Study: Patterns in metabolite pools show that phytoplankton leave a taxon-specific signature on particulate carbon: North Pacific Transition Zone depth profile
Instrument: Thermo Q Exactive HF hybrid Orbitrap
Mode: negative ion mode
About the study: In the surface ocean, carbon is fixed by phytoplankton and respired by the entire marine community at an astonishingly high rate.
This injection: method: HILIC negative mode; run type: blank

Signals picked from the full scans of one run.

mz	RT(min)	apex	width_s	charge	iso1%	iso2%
72.008	0.08	3.8e5	6	-	-	-
98.024	0.09	4.7e5	5	-	-	-
171.067	0.09	3.5e5	5	-	-	-
96.008	0.09	3.4e5	5	-	-	-
157.051	0.09	3.3e5	5	-	-	-
125.035	0.09	3.0e5	6	-	-	-
111.019	0.09	2.9e5	7	-	-	-
159.067	0.09	2.8e5	5	-	-	-
99.019	0.09	2.5e5	5	-	-	-
74.024	0.09	2.1e5	5	-	-	-
100.039	0.09	2.1e5	8	-	-	-
94.029	0.09	1.7e5	6	-	-	-
112.039	0.09	1.1e5	5	-	-	-
138.019	0.11	3.9e5	7	-	-	-
138.030	0.11	2.9e5	5	-	-	-
100.985	0.11	2.9e5	6	-	-	-
82.040	0.11	2.8e5	5	-	-	-
87.019	0.11	2.7e5	5	-	-	-
147.029	0.11	2.5e5	4	-	-	-
94.913	0.11	2.2e5	14	-	-	-
116.034	0.11	1.9e5	5	-	-	-
227.611	0.11	1.7e5	5	-	-	-
122.024	0.11	1.5e5	4	-	-	-
244.986	0.11	1.5e5	5	-	-	-
173.046	0.12	2.4e5	5	-	-	-
96.911	0.12	2.2e5	6	-	-	-
102.055	0.12	1.5e5	31	-	-	-
146.024	0.12	1.2e5	5	-	-	-
125.899	0.14	2.1e5	9	-	-	-
60.974	0.14	1.8e5	16	-	-	-
215.074	0.14	1.7e5	11	-	-	-
227.606	0.15	2.6e5	6	-	-	-
128.034	0.15	1.5e5	11	-	-	-
60.967	0.17	4.2e5	7	-	-	-
61.027	0.17	3.4e5	19	-	-	-
158.008	0.17	1.7e5	9	-	-	-
158.911	0.22	2.7e5	59	-	-	-
61.004	0.22	2.0e5	9	-	-	-
143.034	0.22	1.9e5	26	-	-	-
154.087	0.23	1.4e5	4	-	-	-
60.957	0.25	3.7e5	25	-	-	-
109.941	0.28	1.4e5	28	-	-	-
214.833	0.29	1.5e5	11	-	-	-
71.013	0.31	1.4e5	8	-	-	-
194.905	0.32	1.8e5	29	-	-	-
117.091	0.32	1.8e5	38	-	-	-
154.087	0.36	1.2e5	12	-	-	-
227.601	0.37	2.3e5	15	-	-	-
61.036	0.40	3.3e5	26	-	-	-
212.835	0.40	1.3e5	6	-	-	-
103.998	0.40	1.2e5	11	-	-	-
160.911	0.42	2.3e5	21	-	-	-
256.086	0.42	1.3e5	12	-	-	-
91.029	0.42	1.3e5	5	-	-	-
60.957	0.43	2.3e5	9	-	-	-
60.979	0.43	1.9e5	19	-	-	-
107.035	0.46	2.6e5	12	-	-	-
61.027	0.48	3.9e5	31	-	-	-
227.595	0.48	2.5e5	15	-	-	-
61.017	0.49	2.2e5	7	-	-	-
82.953	0.49	1.8e5	24	-	-	-
159.893	0.49	1.0e5	7	-	-	-
114.019	0.51	1.1e5	12	-	-	-
160.892	0.51	1.1e5	4	-	-	-
89.023	0.52	1.5e5	11	-	-	-
61.009	0.54	2.3e5	19	-	-	-
206.047	0.54	2.2e5	22	-	-	-
60.980	0.54	2.2e5	7	-	-	-
60.974	0.54	2.0e5	18	-	-	-
199.170	0.60	1.3e5	15	-	-	-
123.055	0.63	1.8e5	14	-	-	-
256.086	0.69	1.2e5	10	-	-	-
194.868	0.71	1.0e5	9	-	-	-
249.977	0.72	3.5e5	79	-	-	-
227.588	0.72	2.3e5	8	-	-	-
60.974	0.74	1.9e5	15	-	-	-
138.019	0.75	1.1e5	17	-	-	-
102.055	0.75	1.1e5	8	-	-	-
92.024	0.75	9.0e4	6	-	-	-
61.017	0.78	3.9e5	12	-	-	-
212.835	0.80	1.6e5	18	-	-	-
98.024	0.80	1.3e5	24	-	-	-
61.036	0.81	3.5e5	59	-	-	-
60.974	0.81	2.1e5	16	-	-	-
109.941	0.81	1.4e5	5	-	-	-
60.957	0.85	3.4e5	14	-	-	-
157.050	0.85	1.3e5	29	-	-	-
61.009	0.86	2.1e5	16	-	-	-
60.978	0.86	2.1e5	25	-	-	-
196.866	0.88	1.3e5	12	-	-	-
227.584	0.89	2.2e5	18	-	-	-
158.007	0.89	1.1e5	6	-	-	-
61.027	0.91	3.8e5	41	-	-	-
81.045	0.91	1.8e5	8	-	-	-
213.073	0.91	1.4e5	60	-	-	-
117.091	0.91	1.1e5	7	-	-	-
123.055	0.92	1.5e5	8	-	-	-
241.996	0.97	1.3e5	15	-	-	-
132.056	0.98	3.7e5	10	-	-	-
91.029	0.98	2.3e5	12	-	-	-
